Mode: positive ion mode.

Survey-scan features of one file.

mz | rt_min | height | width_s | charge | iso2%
111.017 | 3.42 | 1.8e1 | 6 | - | -
111.021 | 3.42 | 2.7e1 | 20 | - | -
110.018 | 3.43 | 1.4e1 | 10 | - | -
114.977 | 3.45 | 1.1e1 | 3 | - | -
177.054 | 3.45 | 4.1e0 | 6 | - | -
166.084 | 3.46 | 4.1e0 | 6 | - | -
115.969 | 3.47 | 1.1e1 | 4 | - | -
169.979 | 3.47 | 1.0e1 | 5 | - | -
130.015 | 3.47 | 8.2e0 | 5 | - | -
124.958 | 3.48 | 3.0e0 | 5 | - | -
114.078 | 3.49 | 8.1e0 | 6 | - | -
186.961 | 3.50 | 3.5e1 | 5 | - | -
374.234 | 3.51 | 2.0e1 | 3 | - | -
100.008 | 3.52 | 5.1e0 | 2 | - | -
145.932 | 3.53 | 1.1e1 | 5 | - | -
130.158 | 3.53 | 8.4e0 | 3 | - | -
141.957 | 3.54 | 3.0e1 | 5 | - | -
111.519 | 3.54 | 4.1e0 | 5 | - | -
457.116 | 3.55 | 2.5e1 | 6 | - | -
149.019 | 3.55 | 3.0e0 | 5 | - | -
347.144 | 3.56 | 2.6e1 | 2 | - | -
594.786 | 3.56 | 1.1e1 | 4 | - | -
436.184 | 3.57 | 4.3e1 | 4 | - | -
102.101 | 3.57 | 3.3e0 | 5 | - | -
115.967 | 3.58 | 1.1e1 | 3 | - | -
143.042 | 3.59 | 3.0e0 | 4 | - | -
603.136 | 3.59 | 3.0e1 | 4 | - | -
681.070 | 3.59 | 1.9e1 | 3 | - | -
583.755 | 3.59 | 1.8e1 | 4 | - | -
437.176 | 3.59 | 1.8e1 | 4 | - | -
694.076 | 3.59 | 1.7e1 | 4 | - | -
112.019 | 3.61 | 1.1e1 | 3 | - | -
317.530 | 3.62 | 5.6e0 | 4 | - | -
637.085 | 3.64 | 4.1e0 | 4 | - | -
169.977 | 3.64 | 1.0e1 | 3 | - | -
431.092 | 3.65 | 5.3e0 | 4 | - | -
467.115 | 3.67 | 3.4e1 | 3 | - | -
100.509 | 3.67 | 7.1e0 | 2 | - | -
115.971 | 3.67 | 7.1e0 | 6 | - | -
147.113 | 3.67 | 4.1e0 | 3 | - | -
140.964 | 3.67 | 4.1e0 | 3 | - | -
293.115 | 3.68 | 2.8e1 | 3 | - | -
158.002 | 3.68 | 2.2e1 | 7 | - | -
102.013 | 3.69 | 1.1e1 | 3 | - | -
114.972 | 3.70 | 1.4e1 | 6 | - | -
773.215 | 3.70 | 8.7e0 | 3 | - | -
141.961 | 3.70 | 3.5e1 | 8 | - | -
263.143 | 3.70 | 1.4e1 | 4 | - | -
110.022 | 3.71 | 1.3e1 | 4 | - | -
130.006 | 3.71 | 8.1e0 | 9 | - | -
195.915 | 3.71 | 3.7e0 | 3 | - | -
249.049 | 3.71 | 3.0e0 | 5 | - | -
186.960 | 3.72 | 3.6e1 | 6 | 1 | -
115.961 | 3.72 | 9.1e0 | 4 | - | -
154.990 | 3.73 | 8.1e0 | 4 | - | -
111.019 | 3.74 | 2.5e1 | 15 | - | -
111.984 | 3.74 | 9.0e0 | 4 | - | -
112.018 | 3.75 | 1.1e1 | 6 | - | -
159.969 | 3.75 | 1.0e1 | 5 | - | -
143.960 | 3.75 | 7.1e0 | 5 | - | -
186.964 | 3.76 | 2.8e1 | 5 | - | -
100.509 | 3.76 | 1.0e1 | 8 | - | -
141.963 | 3.77 | 3.8e1 | 6 | - | -
110.015 | 3.77 | 1.1e1 | 3 | - | -
596.155 | 3.78 | 2.3e1 | 3 | - | -
597.148 | 3.79 | 4.3e1 | 6 | - | -
129.955 | 3.79 | 5.1e0 | 4 | - | -
338.550 | 3.80 | 3.5e1 | 4 | - | -
582.917 | 3.80 | 3.4e1 | 4 | - | -
182.987 | 3.80 | 6.1e0 | 3 | - | -
605.105 | 3.81 | 1.2e1 | 3 | - | -
924.156 | 3.81 | 1.0e1 | 3 | - | -
169.979 | 3.83 | 1.0e1 | 6 | - | -
156.965 | 3.83 | 8.1e0 | 4 | - | -
130.011 | 3.83 | 6.1e0 | 5 | - | -
154.983 | 3.84 | 8.8e0 | 5 | - | -
143.038 | 3.84 | 4.1e0 | 3 | - | -
186.958 | 3.85 | 3.6e1 | 10 | - | -
110.021 | 3.85 | 8.2e0 | 3 | - | -
338.546 | 3.86 | 3.2e1 | 6 | - | -
675.100 | 3.86 | 1.4e1 | 3 | - | -
410.177 | 3.86 | 9.9e0 | 3 | - | -
635.068 | 3.86 | 3.9e1 | 5 | - | -
636.100 | 3.86 | 1.0e1 | 5 | - | -
177.059 | 3.91 | 1.6e1 | 3 | - | -
349.145 | 3.91 | 8.1e0 | 4 | - | -
117.933 | 3.91 | 7.1e0 | 4 | - | -
100.514 | 3.92 | 6.8e0 | 5 | - | -
111.987 | 3.93 | 1.7e1 | 5 | - | -
142.968 | 3.95 | 7.1e0 | 4 | - | -
128.953 | 3.96 | 3.5e1 | 9 | - | -
177.053 | 3.97 | 1.3e1 | 3 | - | -
130.003 | 3.98 | 7.1e0 | 4 | - | -
557.248 | 3.98 | 6.1e0 | 7 | - | -
567.137 | 3.98 | 4.1e0 | 3 | - | -
186.963 | 3.99 | 3.3e1 | 7 | - | -
163.097 | 3.99 | 5.1e0 | 4 | - | -
159.968 | 4.00 | 1.3e1 | 7 | - | -
110.016 | 4.00 | 1.0e1 | 8 | - | -
102.013 | 4.01 | 5.1e0 | 5 | - | -
182.962 | 4.02 | 6.1e0 | 5 | - | -
154.993 | 4.03 | 1.8e1 | 2 | - | -
176.982 | 4.03 | 4.1e0 | 6 | - | -
660.801 | 4.03 | 1.1e1 | 4 | - | -
432.283 | 4.04 | 2.4e1 | 2 | - | -
331.552 | 4.04 | 1.1e1 | 3 | - | -
142.964 | 4.04 | 6.2e0 | 5 | - | -
708.063 | 4.05 | 1.8e1 | 4 | - | -
571.544 | 4.05 | 1.3e1 | 4 | - | -
597.143 | 4.06 | 1.5e1 | 4 | - | -
570.789 | 4.06 | 7.1e0 | 4 | - | -
112.012 | 4.08 | 1.2e1 | 4 | - | -
194.505 | 4.10 | 1.0e1 | 3 | - | -
431.097 | 4.11 | 2.3e1 | 3 | - | -
111.018 | 4.12 | 2.8e1 | 11 | - | -
309.974 | 4.12 | 1.3e1 | 3 | - | -
112.018 | 4.13 | 9.1e0 | 11 | - | -
956.125 | 4.15 | 1.4e1 | 3 | - | -
691.648 | 4.15 | 1.3e1 | 4 | - | -
126.966 | 4.15 | 6.1e0 | 3 | - | -
593.131 | 4.16 | 3.1e1 | 4 | - | -
610.264 | 4.16 | 2.7e1 | 5 | - | -
567.943 | 4.16 | 2.2e1 | 3 | - | -
110.019 | 4.16 | 1.3e1 | 6 | - | -
112.951 | 4.16 | 7.1e0 | 4 | - | -
619.077 | 4.18 | 3.1e1 | 4 | - | -
549.147 | 4.18 | 1.0e1 | 5 | - | -
130.006 | 4.18 | 6.1e0 | 4 | - | -
158.005 | 4.19 | 1.9e1 | 11 | - | -
665.068 | 4.19 | 1.4e1 | 4 | - | -
115.966 | 4.19 | 1.4e1 | 7 | - | -
159.102 | 4.19 | 2.5e1 | 3 | - | -
100.510 | 4.20 | 1.0e1 | 10 | - | -
171.993 | 4.22 | 1.1e1 | 3 | - | -
114.973 | 4.22 | 7.4e0 | 3 | - | -
186.958 | 4.23 | 3.4e1 | 11 | - | -
156.960 | 4.25 | 7.1e0 | 5 | - | -
453.136 | 4.25 | 7.1e0 | 4 | - | -
159.962 | 4.25 | 1.2e1 | 4 | - | -
126.965 | 4.25 | 5.1e0 | 2 | - | -
169.982 | 4.26 | 8.5e0 | 4 | - | -
143.043 | 4.26 | 4.1e0 | 4 | - | -
168.073 | 4.27 | 8.6e0 | 5 | - | -
533.171 | 4.28 | 2.2e1 | 4 | - | -
651.074 | 4.28 | 2.2e1 | 3 | - | -
617.146 | 4.29 | 3.9e1 | 4 | - | -
141.964 | 4.30 | 3.0e1 | 10 | - | -
325.034 | 4.30 | 1.0e1 | 3 | - | -
100.507 | 4.30 | 8.1e0 | 3 | - | -
374.229 | 4.30 | 6.5e0 | 4 | - | -
577.161 | 4.31 | 1.5e1 | 3 | - | -
117.934 | 4.33 | 8.1e0 | 6 | - | -
593.140 | 4.34 | 1.6e1 | 4 | - | -
111.984 | 4.36 | 1.5e1 | 4 | - | -
159.964 | 4.36 | 8.6e0 | 8 | - | -
112.016 | 4.36 | 1.5e1 | 6 | - | -
140.957 | 4.37 | 5.1e0 | 7 | - | -
613.178 | 4.38 | 7.1e0 | 6 | - | -
773.183 | 4.39 | 8.1e0 | 4 | - | -
757.640 | 4.40 | 5.1e0 | 3 | - | -
664.086 | 4.41 | 2.3e1 | 4 | - | -
169.974 | 4.41 | 1.0e1 | 5 | - | -
772.181 | 4.41 | 6.1e0 | 6 | - | -
801.171 | 4.42 | 3.6e1 | 3 | - | -
373.243 | 4.42 | 1.8e1 | 2 | - | -
732.642 | 4.42 | 9.1e0 | 2 | - | -
100.506 | 4.42 | 7.1e0 | 7 | - | -
785.198 | 4.43 | 3.0e1 | 4 | - | -
821.166 | 4.43 | 1.0e1 | 3 | - | -
145.932 | 4.43 | 1.0e1 | 5 | - | -
340.067 | 4.45 | 9.1e0 | 4 | - | -
117.936 | 4.45 | 7.2e0 | 5 | - | -
236.934 | 4.45 | 7.1e0 | 5 | - | -
208.941 | 4.46 | 3.0e0 | 5 | - | -
186.962 | 4.47 | 3.7e1 | 4 | - | -
171.986 | 4.47 | 9.1e0 | 4 | - | -
169.980 | 4.47 | 9.8e0 | 5 | - | -
579.178 | 4.48 | 4.1e1 | 4 | - | -
110.016 | 4.48 | 1.4e1 | 3 | - | -
737.433 | 4.49 | 1.6e1 | 4 | - | -
158.005 | 4.50 | 2.1e1 | 16 | - | -
117.938 | 4.50 | 9.1e0 | 7 | - | -
537.245 | 4.52 | 5.1e0 | 7 | - | -
127.040 | 4.52 | 4.1e0 | 3 | - | -
596.171 | 4.53 | 3.9e1 | 5 | - | -
112.961 | 4.53 | 1.1e1 | 7 | - | -
111.519 | 4.53 | 4.1e0 | 4 | - | -
114.967 | 4.54 | 1.4e1 | 4 | - | -
159.967 | 4.54 | 1.1e1 | 4 | - | -
112.015 | 4.56 | 1.3e1 | 3 | - | -
111.523 | 4.57 | 5.3e0 | 6 | - | -
169.974 | 4.59 | 1.0e1 | 5 | - | -
316.224 | 4.60 | 1.4e1 | 4 | - | -
449.107 | 4.60 | 4.1e0 | 5 | - | -
110.019 | 4.62 | 1.6e1 | 17 | - | -
163.136 | 4.63 | 1.3e1 | 4 | - | -
100.509 | 4.63 | 1.1e1 | 8 | - | -
554.229 | 4.64 | 1.8e1 | 4 | - | -
625.184 | 4.64 | 1.6e1 | 3 | - | -
137.062 | 4.65 | 1.9e1 | 3 | - | -
179.072 | 4.65 | 4.1e0 | 6 | - | -
595.156 | 4.66 | 3.9e1 | 7 | - | -
165.055 | 4.68 | 4.1e1 | 3 | - | -
788.208 | 4.68 | 3.1e1 | 4 | - | -
609.193 | 4.68 | 2.8e1 | 3 | - | -
145.932 | 4.68 | 1.4e1 | 4 | - | -
156.970 | 4.68 | 9.9e0 | 3 | - | -
360.152 | 4.68 | 2.4e1 | 4 | - | -
235.188 | 4.70 | 3.0e0 | 5 | - | -
114.969 | 4.72 | 1.2e1 | 3 | - | -
450.104 | 4.73 | 3.3e1 | 3 | - | -
145.930 | 4.74 | 1.1e1 | 3 | - | -
143.953 | 4.74 | 5.1e0 | 5 | - | -
112.016 | 4.75 | 2.2e1 | 13 | - | -
236.937 | 4.75 | 8.1e0 | 7 | - | -
433.008 | 4.75 | 6.1e0 | 4 | - | -
344.259 | 4.76 | 2.3e1 | 5 | - | -
100.510 | 4.76 | 9.1e0 | 3 | - | -
139.988 | 4.76 | 8.1e0 | 4 | - | -
111.020 | 4.77 | 4.4e1 | 28 | - | -
115.969 | 4.77 | 1.1e1 | 13 | - | -
176.970 | 4.78 | 5.5e0 | 7 | - | -
577.159 | 4.79 | 3.0e1 | 4 | - | -
112.518 | 4.79 | 4.1e0 | 5 | - | -
759.266 | 4.79 | 3.0e0 | 5 | - | -
130.009 | 4.80 | 8.1e0 | 9 | - | -
595.164 | 4.81 | 3.6e1 | 4 | - | -
241.901 | 4.81 | 4.1e0 | 2 | - | -
408.247 | 4.81 | 4.1e0 | 4 | - | -
186.956 | 4.83 | 3.5e1 | 4 | - | -
1134.180 | 4.84 | 2.7e1 | 2 | - | -
807.350 | 4.84 | 1.0e1 | 4 | - | -
823.199 | 4.85 | 3.7e1 | 3 | - | -
815.191 | 4.85 | 1.8e1 | 4 | - | -
833.226 | 4.85 | 2.5e1 | 3 | - | -
839.149 | 4.85 | 1.4e1 | 3 | - | -
114.975 | 4.85 | 7.8e0 | 2 | - | -
195.067 | 4.86 | 2.5e1 | 3 | - | -
211.140 | 4.86 | 1.6e1 | 4 | - | -
420.088 | 4.86 | 1.0e1 | 5 | - | -
829.178 | 4.86 | 8.1e0 | 4 | - | -
774.673 | 4.87 | 1.9e1 | 4 | - | -
795.127 | 4.87 | 1.7e1 | 4 | - | -
648.080 | 4.88 | 2.7e1 | 3 | - | -
1594.367 | 4.88 | 2.6e1 | 3 | - | -
413.069 | 4.89 | 3.3e1 | 4 | - | -
187.953 | 4.89 | 3.0e0 | 4 | - | -
158.001 | 4.90 | 1.8e1 | 8 | - | -
787.191 | 4.90 | 1.2e1 | 10 | - | -
709.097 | 4.90 | 1.3e1 | 3 | - | -
112.957 | 4.90 | 8.2e0 | 7 | - | -
509.127 | 4.91 | 4.4e1 | 3 | - | -
595.173 | 4.91 | 3.6e1 | 4 | - | -
677.201 | 4.93 | 2.6e1 | 3 | - | -
463.130 | 4.93 | 2.2e1 | 5 | - | -
273.166 | 4.94 | 1.3e1 | 5 | - | -
113.016 | 4.94 | 7.1e0 | 5 | - | -
567.166 | 4.95 | 2.8e1 | 4 | - | -
175.153 | 4.95 | 1.2e1 | 4 | - | -
395.072 | 4.95 | 5.1e0 | 4 | - | -
141.961 | 4.96 | 4.0e1 | 11 | - | -
582.159 | 4.96 | 7.1e0 | 4 | - | -
714.217 | 4.96 | 4.1e0 | 6 | - | -
859.692 | 4.96 | 3.0e0 | 3 | - | -
355.120 | 4.96 | 2.1e1 | 5 | - | -
273.172 | 4.96 | 1.6e1 | 4 | - | -
177.054 | 4.96 | 1.2e1 | 4 | - | -
577.166 | 5.00 | 4.1e1 | 6 | - | -
624.275 | 5.00 | 1.9e1 | 5 | - | -
110.017 | 5.00 | 1.6e1 | 10 | - | -
139.989 | 5.00 | 1.0e1 | 4 | - | -
236.942 | 5.00 | 9.1e0 | 6 | - | -
171.998 | 5.01 | 1.2e1 | 4 | - | -
111.518 | 5.01 | 8.1e0 | 6 | - | -
510.245 | 5.01 | 1.9e1 | 5 | - | -
186.960 | 5.02 | 4.1e1 | 13 | - | -
189.089 | 5.02 | 1.6e1 | 3 | - | -
114.974 | 5.02 | 9.5e0 | 3 | - | -
149.954 | 5.03 | 9.1e0 | 4 | - | -
596.157 | 5.04 | 1.2e1 | 4 | - | -
143.964 | 5.04 | 1.1e1 | 4 | - | -
626.253 | 5.04 | 6.1e0 | 3 | - | -
625.271 | 5.04 | 6.1e0 | 3 | - | -
141.960 | 5.05 | 3.4e1 | 13 | - | -
115.964 | 5.05 | 1.5e1 | 5 | - | -
311.134 | 5.05 | 5.1e0 | 6 | - | -
100.509 | 5.06 | 1.3e1 | 6 | - | -
569.825 | 5.06 | 1.3e1 | 4 | - | -
156.964 | 5.07 | 1.0e1 | 9 | - | -
130.011 | 5.09 | 9.1e0 | 7 | - | -
177.049 | 5.12 | 1.0e1 | 7 | - | -
169.982 | 5.12 | 1.5e1 | 4 | - | -
115.963 | 5.13 | 1.8e1 | 7 | - | -
110.021 | 5.14 | 1.3e1 | 8 | - | -
802.217 | 5.15 | 3.4e1 | 4 | 1 | -
143.031 | 5.15 | 4.1e0 | 4 | - | -
111.520 | 5.18 | 8.1e0 | 5 | - | -
158.005 | 5.20 | 2.0e1 | 14 | - | -
145.934 | 5.20 | 1.3e1 | 6 | - | -
509.150 | 5.20 | 1.3e1 | 4 | - | -
142.970 | 5.20 | 8.1e0 | 6 | - | -
124.957 | 5.21 | 3.0e0 | 7 | - | -
110.018 | 5.22 | 1.4e1 | 13 | - | -
263.974 | 5.23 | 3.7e1 | 3 | - | -
401.165 | 5.23 | 2.2e1 | 5 | - | -
123.044 | 5.23 | 2.1e1 | 2 | - | -
105.035 | 5.24 | 2.3e1 | 3 | - | -
111.983 | 5.25 | 1.7e1 | 7 | - | -
171.992 | 5.25 | 1.3e1 | 4 | - | -
149.033 | 5.27 | 1.9e1 | 2 | - | -
236.940 | 5.27 | 7.1e0 | 4 | - | -
112.956 | 5.28 | 1.7e1 | 3 | - | -
633.095 | 5.29 | 2.9e1 | 4 | - | -
112.016 | 5.29 | 2.5e1 | 20 | - | -
1531.279 | 5.29 | 1.9e1 | 2 | - | -
143.966 | 5.29 | 1.3e1 | 5 | - | -
500.251 | 5.29 | 5.1e0 | 5 | - | -
354.094 | 5.29 | 4.3e1 | 5 | - | -
829.184 | 5.29 | 3.3e1 | 5 | - | -
469.049 | 5.30 | 2.1e1 | 4 | - | -
126.961 | 5.30 | 5.1e0 | 7 | - | -
159.969 | 5.31 | 1.4e1 | 3 | - | -
111.985 | 5.33 | 1.9e1 | 6 | - | -
515.137 | 5.33 | 1.1e1 | 4 | - | -
713.215 | 5.33 | 6.1e0 | 4 | - | -
195.139 | 5.35 | 3.1e1 | 4 | - | -
159.965 | 5.36 | 1.9e1 | 4 | - | -
284.075 | 5.36 | 1.2e1 | 4 | - | -
171.992 | 5.36 | 1.0e1 | 7 | - | -
835.269 | 5.39 | 3.0e1 | 3 | - | -
113.016 | 5.39 | 6.1e0 | 5 | - | -
176.971 | 5.40 | 4.1e0 | 5 | - | -
131.974 | 5.40 | 3.0e0 | 3 | - | -
145.931 | 5.41 | 1.5e1 | 8 | - | -
149.027 | 5.41 | 6.3e0 | 4 | - | -
775.209 | 5.42 | 1.6e1 | 3 | - | -
465.237 | 5.42 | 6.1e0 | 4 | - | -
114.074 | 5.43 | 4.1e0 | 5 | - | -
186.960 | 5.44 | 4.1e1 | 3 | - | -
184.995 | 5.44 | 1.0e1 | 4 | - | -
130.008 | 5.45 | 1.0e1 | 3 | - | -
659.202 | 5.45 | 4.3e1 | 4 | - | -
158.007 | 5.45 | 2.3e1 | 8 | - | -
114.969 | 5.45 | 8.9e0 | 4 | - | -
176.976 | 5.45 | 6.1e0 | 3 | - | -
115.965 | 5.46 | 1.2e1 | 6 | - | -
112.018 | 5.48 | 1.8e1 | 4 | - | -
131.966 | 5.48 | 4.1e0 | 4 | - | -
511.139 | 5.48 | 3.0e0 | 4 | - | -
742.206 | 5.49 | 4.1e0 | 3 | - | -
175.155 | 5.50 | 1.3e1 | 5 | - | -
102.012 | 5.50 | 1.1e1 | 7 | - | -
331.084 | 5.52 | 3.2e1 | 3 | - | -
737.253 | 5.52 | 1.1e1 | 3 | - | -
177.061 | 5.52 | 1.1e1 | 5 | - | -
680.182 | 5.53 | 7.1e0 | 4 | - | -
126.960 | 5.53 | 5.1e0 | 2 | - | -
171.999 | 5.54 | 1.0e1 | 4 | - | -
681.221 | 5.54 | 6.1e0 | 3 | - | -
715.194 | 5.55 | 1.9e1 | 5 | - | -
143.961 | 5.55 | 1.1e1 | 6 | - | -
156.965 | 5.56 | 1.4e1 | 6 | - | -
111.518 | 5.56 | 9.8e0 | 3 | - | -
716.183 | 5.57 | 1.1e1 | 3 | - | -
115.964 | 5.57 | 9.1e0 | 5 | - | -
102.035 | 5.57 | 5.1e0 | 7 | - | -
112.016 | 5.58 | 2.3e1 | 4 | - | -
143.957 | 5.59 | 9.6e0 | 5 | - | -
171.991 | 5.60 | 1.3e1 | 7 | - | -
145.928 | 5.60 | 1.3e1 | 3 | - | -
100.014 | 5.60 | 5.1e0 | 8 | - | -
111.516 | 5.61 | 5.5e0 | 5 | - | -
169.981 | 5.62 | 1.2e1 | 3 | - | -
199.986 | 5.62 | 3.0e0 | 4 | - | -
493.130 | 5.63 | 1.8e1 | 4 | - | -
114.972 | 5.64 | 1.1e1 | 12 | - | -
112.963 | 5.65 | 1.4e1 | 3 | - | -
149.955 | 5.65 | 9.1e0 | 4 | - | -
111.988 | 5.66 | 1.5e1 | 3 | - | -
100.014 | 5.66 | 5.1e0 | 8 | - | -
129.952 | 5.68 | 5.1e0 | 6 | - | -
659.164 | 5.69 | 4.3e1 | 2 | - | -
208.948 | 5.69 | 6.1e0 | 5 | - | -
139.987 | 5.70 | 9.1e0 | 7 | - | -
494.136 | 5.71 | 1.1e1 | 6 | - | -
126.962 | 5.71 | 7.1e0 | 3 | - | -
111.981 | 5.72 | 2.1e1 | 5 | - | -
102.011 | 5.73 | 1.1e1 | 5 | - | -
142.961 | 5.73 | 6.1e0 | 5 | - | -
172.000 | 5.73 | 1.3e1 | 3 | - | -
131.970 | 5.73 | 8.1e0 | 3 | - | -
158.006 | 5.74 | 2.5e1 | 6 | - | -
285.167 | 5.74 | 1.1e1 | 5 | - | -
186.957 | 5.76 | 4.1e1 | 3 | - | -
100.508 | 5.76 | 1.4e1 | 9 | - | -
143.047 | 5.76 | 7.1e0 | 3 | - | -
112.013 | 5.77 | 2.3e1 | 5 | - | -
158.001 | 5.77 | 1.9e1 | 5 | - | -
114.976 | 5.77 | 1.4e1 | 6 | - | -
139.991 | 5.77 | 1.1e1 | 4 | - | -
